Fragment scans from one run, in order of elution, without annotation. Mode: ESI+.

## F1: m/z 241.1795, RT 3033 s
(54.940 100),(56.949 51),(68.971 68),(81.017 30),(83.052 97),(85.070 40),(93.016 52),(97.053 65),(98.994 41),(99.995 29),(105.094 68),(114.101 53),(121.150 29),(135.180 47),(159.044 33),(163.094 30),(168.099 40),(171.075 46),(185.028 79),(199.005 28),(213.183 53),(223.032 80)

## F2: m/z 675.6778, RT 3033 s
(146.983 11),(184.090 37),(287.262 9),(355.753 36),(369.257 49),(383.824 65),(397.827 13),(399.458 10),(399.831 9),(412.832 8),(425.968 21),(439.654 10),(440.825 16),(441.878 11),(467.851 79),(470.262 11),(481.725 7),(482.790 13),(509.925 63),(524.952 30),(551.976 100),(584.050 14)

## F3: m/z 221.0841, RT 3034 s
(56.906 5),(73.105 22),(74.993 9),(90.983 24),(93.014 10),(121.016 5),(149.005 100),(177.061 5),(209.125 8)

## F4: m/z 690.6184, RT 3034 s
(92.987 8),(97.068 7),(102.122 14),(121.163 6),(147.170 19),(152.804 5),(184.003 21),(203.145 8),(217.245 11),(242.943 12),(285.356 7),(369.366 100),(369.757 9),(464.697 7),(512.624 6),(549.165 6),(553.730 6),(567.843 6),(570.602 7),(570.913 6),(592.612 8),(605.650 6)

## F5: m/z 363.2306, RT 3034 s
(57.061 15),(102.098 100),(149.014 31),(251.029 9)

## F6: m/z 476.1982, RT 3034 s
(73.951 13),(88.089 49),(91.030 22),(142.068 100),(149.011 34),(149.894 19),(166.953 13),(167.968 13),(168.998 14),(221.189 14),(222.024 13),(222.931 18),(226.913 27),(228.081 34),(240.039 24),(241.093 42),(242.196 13),(285.073 14),(295.987 27),(298.235 25),(372.084 47),(412.368 15)

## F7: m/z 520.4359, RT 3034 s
(68.979 5),(73.051 6),(74.075 8),(88.060 32),(133.154 7),(184.010 100),(204.124 6),(215.882 4),(225.038 10),(251.048 10),(257.885 10),(264.329 12),(283.179 6),(299.058 17),(300.001 10),(333.154 6),(349.828 4),(383.374 10),(460.365 6),(485.579 5),(502.283 12),(502.588 14)

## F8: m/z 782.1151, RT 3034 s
(86.101 5),(88.116 12),(184.073 100),(470.824 4),(555.058 11),(586.916 7)

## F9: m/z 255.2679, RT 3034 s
(54.955 36),(56.978 100),(67.001 16),(68.988 60),(71.000 35),(83.054 48),(95.080 31),(97.098 23),(99.030 21),(107.039 18),(111.088 21),(114.007 16),(121.064 28),(123.102 22),(132.862 18),(135.140 22),(141.995 33),(149.126 27),(158.983 16),(181.057 21),(195.004 20),(237.136 19)

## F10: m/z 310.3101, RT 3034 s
(54.904 10),(56.969 31),(58.932 56),(60.012 9),(69.047 13),(80.943 6),(88.124 12),(95.068 13),(97.070 20),(101.015 100),(109.092 9),(123.081 27),(125.040 10),(135.073 7),(141.081 8),(149.054 10),(153.113 6),(162.928 7),(233.163 10),(265.182 13),(275.297 6),(293.330 6)

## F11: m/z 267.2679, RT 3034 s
(57.047 100),(68.981 26),(81.024 13),(83.088 15),(84.976 12),(95.086 34),(97.012 27),(99.079 23),(101.076 13),(104.979 12),(107.021 17),(109.092 51),(110.951 11),(121.101 21),(123.122 18),(133.134 12),(137.149 10),(150.935 12),(165.055 22),(197.034 15),(207.199 21),(211.078 10)

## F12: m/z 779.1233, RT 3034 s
(88.057 99),(102.097 100),(103.047 24),(164.990 26),(313.703 22),(358.863 26),(402.785 30),(428.851 30),(429.755 29),(496.500 24),(508.063 30),(512.995 23),(513.853 53),(545.906 39),(546.271 22),(549.951 65),(554.906 23),(581.978 77),(718.783 29),(719.174 70),(732.225 25),(744.571 27)

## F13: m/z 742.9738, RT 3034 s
(184.040 42),(354.954 13),(410.916 27),(411.904 22),(427.016 12),(427.713 13),(453.832 25),(468.831 48),(495.877 42),(496.216 21),(499.662 20),(509.794 15),(510.817 64),(513.897 13),(524.805 32),(526.621 13),(537.933 100),(560.900 14),(577.808 35),(618.746 22),(619.790 91),(620.136 44)

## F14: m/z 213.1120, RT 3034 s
(54.993 57),(56.967 64),(67.005 20),(69.053 100),(71.045 22),(73.062 14),(81.022 38),(83.064 44),(85.016 18),(88.060 18),(92.974 27),(97.055 28),(99.058 59),(109.007 26),(110.853 16),(125.031 24),(127.049 15),(139.053 23),(141.103 31),(157.055 35),(171.030 26),(195.170 17)

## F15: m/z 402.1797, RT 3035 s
(72.977 18),(74.015 10),(91.067 10),(98.972 19),(148.943 24),(150.929 22),(166.983 22),(168.998 14),(221.043 39),(222.026 12),(223.069 55),(225.069 89),(226.003 25),(226.922 100),(239.082 41),(240.086 13),(241.026 50),(294.946 10),(297.099 74),(299.084 16),(301.022 27),(314.893 10)

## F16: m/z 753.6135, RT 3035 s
(184.011 100),(185.082 24),(186.120 14),(570.598 8)

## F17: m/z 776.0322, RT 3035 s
(88.010 100),(102.127 77),(109.064 14),(243.099 22),(313.332 26),(353.837 19),(403.736 18),(429.790 28),(471.958 17),(482.731 23),(507.951 30),(513.769 15),(517.817 27),(529.772 17),(550.001 54),(553.827 15),(554.929 14),(581.521 18),(581.999 45),(597.708 14),(719.023 19),(762.138 18)

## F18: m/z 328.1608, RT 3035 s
(56.994 10),(91.089 10),(99.006 15),(102.127 8),(111.143 4),(221.027 92),(224.776 7),(225.101 29),(226.898 6),(239.027 100)

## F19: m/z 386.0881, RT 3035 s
(73.015 15),(74.081 13),(90.995 18),(102.077 6),(149.025 10),(150.047 5),(167.114 11),(168.094 8),(221.130 24),(222.097 25),(225.066 65),(226.000 71),(227.122 13),(228.028 8),(239.039 33),(240.108 42),(281.927 7),(296.160 14),(299.104 7),(299.966 13),(300.310 8),(357.741 100)

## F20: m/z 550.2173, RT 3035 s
(149.053 5),(221.085 5),(223.062 6),(239.198 8),(240.207 10),(241.071 5),(356.673 23),(357.134 10),(384.678 100),(385.272 7),(426.848 65),(468.833 42),(510.904 24)

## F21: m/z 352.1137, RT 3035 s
(54.896 8),(74.093 5),(99.021 100),(101.068 8),(282.196 6)

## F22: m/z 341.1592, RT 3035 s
(56.982 15),(72.937 71),(74.032 27),(85.095 10),(86.027 9),(88.107 8),(91.005 71),(92.072 36),(97.119 7),(98.998 100),(100.082 65),(102.137 12),(223.135 6),(226.053 11),(235.244 9),(240.131 12),(256.159 6),(281.997 6),(314.008 7),(324.185 8),(325.813 33),(326.207 16)

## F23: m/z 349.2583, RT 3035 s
(56.947 27),(59.030 8),(71.043 5),(85.053 5),(88.124 27),(95.009 5),(99.043 9),(102.092 100),(121.092 5),(147.056 79),(148.934 7),(228.826 7),(229.187 17),(331.287 5)

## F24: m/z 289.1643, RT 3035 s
(54.940 14),(56.908 9),(71.039 5),(85.027 8),(87.979 8),(99.047 100),(100.945 4),(104.949 6),(109.041 10),(121.039 16),(124.838 5),(143.098 4),(149.111 9),(162.904 7),(175.044 10),(191.059 5),(205.138 5),(219.047 5),(228.874 7),(261.237 7),(270.804 6),(271.207 10)

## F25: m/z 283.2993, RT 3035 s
(54.922 10),(142.058 100)

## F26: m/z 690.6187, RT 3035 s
(69.021 20),(81.020 42),(95.091 47),(102.052 43),(161.037 64),(183.882 18),(243.182 17),(353.935 29),(369.389 100),(370.114 59),(381.714 56),(384.764 19),(396.718 17),(507.509 19),(507.888 86),(522.529 20),(522.926 19),(537.144 17),(549.847 28),(550.168 27),(581.991 55),(673.617 19)

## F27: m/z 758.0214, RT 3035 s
(86.041 5),(183.970 100),(221.129 7),(224.791 4),(298.957 19),(354.965 8),(356.664 8),(357.077 5),(359.008 21),(384.681 25),(399.825 7),(415.015 8),(426.845 10),(428.997 8),(429.360 6),(468.755 11),(469.064 5),(483.847 6),(510.836 18),(525.902 9),(553.024 31),(584.791 5)

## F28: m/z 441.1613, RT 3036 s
(99.111 100),(352.084 29),(354.827 5),(356.900 8)

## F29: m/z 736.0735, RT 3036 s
(74.016 28),(102.110 100),(383.860 7),(384.737 6),(387.911 4),(399.026 5),(455.883 6),(467.997 13),(483.829 5),(509.780 8),(510.315 6),(511.621 5),(512.905 8),(524.765 8),(551.958 28),(583.978 10),(657.928 8)

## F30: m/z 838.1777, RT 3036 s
(102.021 100),(184.105 40),(384.455 9),(426.956 18),(441.763 9),(443.289 12),(468.818 28),(483.197 10),(493.964 12),(510.759 20),(511.332 17),(525.996 19),(551.988 9),(552.682 8),(553.055 41),(585.019 52),(597.660 9),(606.171 10),(629.618 15),(665.954 13),(696.280 11),(754.074 9)

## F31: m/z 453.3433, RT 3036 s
(71.067 2),(88.087 2),(100.049 4),(102.072 26),(139.143 3),(189.151 3),(209.090 6),(210.034 5),(307.120 3),(326.165 4),(336.217 5),(389.662 3),(392.890 2),(435.314 49),(453.346 100)

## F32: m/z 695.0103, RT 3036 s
(72.939 7),(148.957 24),(167.019 27),(221.109 60),(223.000 6),(225.020 66),(226.900 10),(239.097 100),(295.127 49),(299.005 76),(355.043 12),(369.052 31),(369.413 8),(387.727 9),(402.886 5),(428.997 7),(430.179 7),(444.729 5),(471.859 8),(514.082 16),(556.006 39),(588.043 11)

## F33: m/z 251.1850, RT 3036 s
(56.911 27),(58.963 100),(60.023 41),(84.926 9),(88.044 34),(95.031 9),(98.954 20),(101.109 36),(119.007 8),(121.044 13),(139.936 18),(148.912 41),(150.124 27),(152.136 12),(169.968 10),(191.128 17),(192.013 14),(196.018 60),(216.064 9),(223.943 20),(234.073 38),(235.138 81)

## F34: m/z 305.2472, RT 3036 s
(54.946 8),(68.924 44),(88.093 9),(98.999 21),(111.034 100),(113.021 18),(160.969 6),(199.252 9),(202.172 4),(215.028 6),(286.984 4)

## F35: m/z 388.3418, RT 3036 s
(71.092 15),(88.032 8),(91.069 9),(101.040 11),(111.050 7),(129.010 53),(147.077 100),(149.019 6),(224.974 4),(226.827 7),(227.964 5),(241.114 8),(284.982 8),(303.102 4),(355.022 14)

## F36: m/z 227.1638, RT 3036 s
(54.965 100),(73.035 18),(83.014 43)

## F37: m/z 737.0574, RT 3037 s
(102.100 100),(103.109 15),(356.705 9),(357.138 12),(384.738 32),(399.754 10),(400.871 10),(426.729 20),(467.876 7),(468.847 34),(483.853 14),(510.889 31),(525.800 8),(552.885 57),(553.326 9),(557.764 17),(584.931 17),(585.243 6),(619.858 6),(658.887 10),(718.737 6),(719.252 9)

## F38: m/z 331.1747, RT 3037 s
(54.947 5),(56.997 10),(71.029 9),(72.996 7),(81.026 8),(85.030 6),(91.103 11),(95.089 11),(97.092 9),(99.028 100),(148.931 5),(159.030 4),(177.067 5),(203.059 5),(221.990 5),(228.877 5),(242.034 6),(271.156 13),(285.288 4),(313.343 13)

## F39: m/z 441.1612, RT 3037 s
(56.964 8),(58.944 56),(60.050 13),(98.923 100),(99.995 37),(102.133 59),(117.147 15),(123.904 7),(169.000 6),(181.134 8),(236.083 6),(312.069 9),(352.014 7),(353.137 39),(355.884 5),(356.999 7),(357.729 37),(358.845 7),(371.049 6),(371.657 39),(372.069 25),(399.835 37)

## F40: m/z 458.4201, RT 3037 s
(74.010 8),(88.029 100),(88.942 7),(109.084 33),(120.952 17),(127.031 66),(137.137 10),(153.130 15),(181.009 34),(185.032 14),(199.086 18),(202.956 26),(222.958 7),(308.189 17),(315.174 7),(325.190 7),(327.202 6),(352.195 7),(358.743 9),(380.465 9),(402.414 17),(440.348 15)

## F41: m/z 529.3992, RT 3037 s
(102.089 100),(104.049 11),(184.079 19)

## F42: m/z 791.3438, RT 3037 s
(74.049 8),(102.037 36),(121.053 13),(141.982 6),(184.055 100),(314.167 24),(315.018 6),(373.414 6),(399.752 7),(493.486 6),(495.732 7),(506.932 7),(575.328 9),(587.502 7),(609.506 9),(651.573 14),(675.153 7),(698.152 5),(733.528 7),(733.887 8),(774.566 6),(775.219 9)

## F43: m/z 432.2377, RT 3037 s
(69.066 24),(80.949 13),(83.049 16),(87.963 15),(91.019 16),(98.907 22),(102.071 24),(133.080 28),(135.083 100),(148.850 8),(167.935 9),(174.972 8),(202.081 9),(209.089 8),(239.170 11),(281.338 9),(295.115 8),(359.980 8),(361.066 26),(362.032 18),(414.326 8),(415.301 8)

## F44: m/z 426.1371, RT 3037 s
(84.969 5),(99.064 5),(101.022 24),(102.048 10),(229.008 46),(271.040 27),(349.103 7),(355.368 24),(355.873 100),(369.681 8),(383.733 32),(397.845 4)

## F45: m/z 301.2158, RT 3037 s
(57.034 48),(71.066 26),(95.118 37),(99.009 61),(109.092 27),(113.045 89),(123.092 28),(133.145 52),(143.066 33),(161.185 29),(173.017 66),(185.134 41),(199.006 37),(210.921 100),(218.966 56),(227.044 28),(240.906 35),(241.960 24),(254.872 66),(255.291 33),(283.020 86),(283.338 59)

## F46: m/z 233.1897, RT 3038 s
(55.016 28),(56.933 100),(58.948 48),(68.966 66),(74.058 56),(81.025 33),(91.032 32),(95.080 31),(105.011 49),(109.119 36),(120.939 60),(135.130 30),(159.035 44),(171.163 30),(173.028 36),(177.136 83),(187.028 28),(189.086 28),(191.000 97),(205.145 33),(214.755 33),(215.123 91)

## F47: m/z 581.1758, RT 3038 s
(88.109 24),(192.134 10),(196.864 13),(197.779 18),(198.122 14),(353.668 36),(381.001 7),(381.883 100),(397.785 9),(411.013 11),(411.433 11),(411.913 13),(412.287 31),(423.777 53),(427.654 7),(444.343 8),(465.947 42),(484.071 14),(508.036 32),(547.287 7),(549.977 14),(564.340 11)

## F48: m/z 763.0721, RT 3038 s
(88.069 51),(96.913 9),(102.067 100),(150.997 8),(184.011 6),(223.112 7),(286.341 12),(320.230 6),(355.856 6),(357.058 9),(367.332 9),(389.651 9),(402.935 7),(510.066 6),(511.106 7),(512.598 15),(538.613 10),(619.952 11),(687.726 6),(695.409 8),(745.197 6),(748.577 7)

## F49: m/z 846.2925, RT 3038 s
(149.061 43),(166.989 29),(174.204 26),(184.112 29),(221.056 57),(225.051 76),(226.955 24),(239.012 80),(280.876 18),(283.221 21),(285.176 27),(286.145 75),(295.037 100),(299.009 54),(355.024 76),(369.081 32),(385.723 20),(502.771 18),(547.476 18),(573.499 23),(586.082 20),(613.713 47)

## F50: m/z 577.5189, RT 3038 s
(67.021 64),(69.008 45),(71.072 39),(81.040 92),(83.042 67),(85.115 34),(93.129 23),(95.081 94),(97.064 45),(102.072 62),(109.092 100),(121.127 64),(123.112 35),(135.037 39),(149.160 29),(163.063 16),(165.207 25),(239.217 41),(265.099 49),(369.269 12),(401.881 14),(559.663 12)

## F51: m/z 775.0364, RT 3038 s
(314.330 39),(315.324 100),(355.789 12),(383.681 10),(425.773 23),(440.805 12),(467.946 34),(482.776 9),(509.711 16),(510.075 34),(514.032 19),(525.746 9),(541.680 14),(542.127 22),(551.787 13),(563.833 13),(578.032 27),(584.075 10),(590.770 11),(591.259 12),(604.990 19),(715.154 29)

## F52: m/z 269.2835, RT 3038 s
(54.978 24),(57.007 16),(69.085 7),(71.027 4),(81.106 8),(83.095 5),(95.093 5),(99.038 100),(109.029 4),(111.017 5),(213.217 6)

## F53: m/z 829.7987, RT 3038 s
(94.996 8),(183.970 40),(225.036 6),(523.454 48),(570.600 100),(571.158 4),(646.615 6)

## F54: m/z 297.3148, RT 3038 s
(54.967 23),(57.005 37),(69.065 20),(71.064 15),(73.055 28),(75.027 6),(83.049 14),(85.021 10),(90.906 25),(93.024 9),(94.990 8),(97.132 11),(121.020 8),(125.044 5),(133.023 7),(225.053 45),(226.034 27),(226.978 100),(228.910 14),(266.930 5),(281.110 9),(283.059 10)

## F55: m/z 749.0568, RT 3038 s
(96.924 47),(197.187 53),(285.192 82),(387.897 51),(403.044 67),(440.250 41),(466.424 85),(471.215 43),(483.920 100),(494.839 90),(496.221 71),(534.760 55),(539.007 70),(564.954 79),(576.868 45),(583.697 63),(606.995 44),(635.795 43),(642.911 53),(720.604 57),(731.040 68),(732.198 91)

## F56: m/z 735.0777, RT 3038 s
(74.051 49),(87.956 49),(103.129 29),(184.072 65),(288.195 22),(383.133 25),(456.229 24),(466.796 38),(471.134 20),(508.935 59),(523.640 21),(523.986 52),(535.842 19),(538.273 21),(551.002 100),(582.960 33),(583.712 26),(608.271 20),(608.791 30),(614.984 20),(656.770 23),(675.994 22)

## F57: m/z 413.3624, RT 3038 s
(57.081 8),(58.954 5),(60.016 4),(70.955 14),(82.996 10),(84.992 8),(88.064 9),(100.988 8),(102.062 100),(111.104 17),(129.156 14),(177.150 4),(189.145 6),(231.259 4),(267.105 9),(277.279 6),(301.151 6),(328.008 6),(355.684 4),(358.368 5),(371.250 5)

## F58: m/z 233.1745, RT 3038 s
(56.982 100),(58.933 45),(69.012 18),(78.971 13),(83.031 19),(93.080 15),(95.083 20),(105.069 29),(106.950 24),(119.122 13),(121.110 25),(135.162 18),(145.080 23),(148.965 30),(159.021 31),(163.080 21),(175.002 12),(176.866 34),(177.951 24),(190.971 25),(215.205 21),(217.212 23)

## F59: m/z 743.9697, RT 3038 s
(184.083 100),(287.173 49),(360.144 9),(387.468 10),(424.715 10),(430.732 14),(437.263 12),(456.754 27),(486.046 11),(504.006 13),(511.023 13),(514.830 17),(542.050 18),(576.731 11),(578.457 14),(579.057 10),(609.258 10),(617.911 9),(624.123 29),(643.066 14),(643.487 17),(663.129 11)

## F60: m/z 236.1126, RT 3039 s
(44.907 5),(57.009 92),(58.011 25),(58.944 15),(73.990 8),(77.008 12),(94.049 5),(95.063 49),(104.909 6),(107.064 9),(120.102 9),(121.090 6),(133.158 13),(134.091 8),(141.008 59),(158.946 10),(179.120 33),(180.059 96),(208.255 8),(218.277 6),(219.097 100),(220.058 5)

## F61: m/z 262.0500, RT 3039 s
(56.989 13),(71.008 17),(99.023 76),(104.985 15),(108.916 21),(113.050 18),(121.124 13),(133.019 14),(135.975 11),(138.038 18),(160.096 29),(177.911 100),(187.847 10),(189.839 44),(204.238 15),(212.262 11),(213.869 11),(232.904 25),(233.879 14),(234.205 11),(244.005 12),(244.895 23)

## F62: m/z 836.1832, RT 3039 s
(83.021 8),(102.098 46),(184.049 100),(222.152 8),(222.952 14),(241.018 6),(294.044 7),(298.988 12),(301.148 7),(354.981 12),(355.844 9),(357.359 13),(357.958 10),(491.404 7),(500.934 6),(511.657 11),(550.371 6),(551.125 14),(553.672 8),(583.079 14),(669.388 6),(776.378 8)

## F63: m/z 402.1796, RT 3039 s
(56.893 50),(70.953 68),(85.108 42),(90.960 30),(102.059 36),(149.014 91),(150.130 28),(150.993 24),(221.988 25),(222.931 30),(223.990 66),(224.873 26),(226.032 88),(227.027 80),(227.893 28),(241.044 64),(242.173 49),(296.120 33),(297.092 27),(298.142 100),(301.001 26),(362.987 29)

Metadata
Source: Homo sapiens
Acquired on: Orbitrap Eclipse
Method: MS/MS in quadrupole linear ion trap
Material: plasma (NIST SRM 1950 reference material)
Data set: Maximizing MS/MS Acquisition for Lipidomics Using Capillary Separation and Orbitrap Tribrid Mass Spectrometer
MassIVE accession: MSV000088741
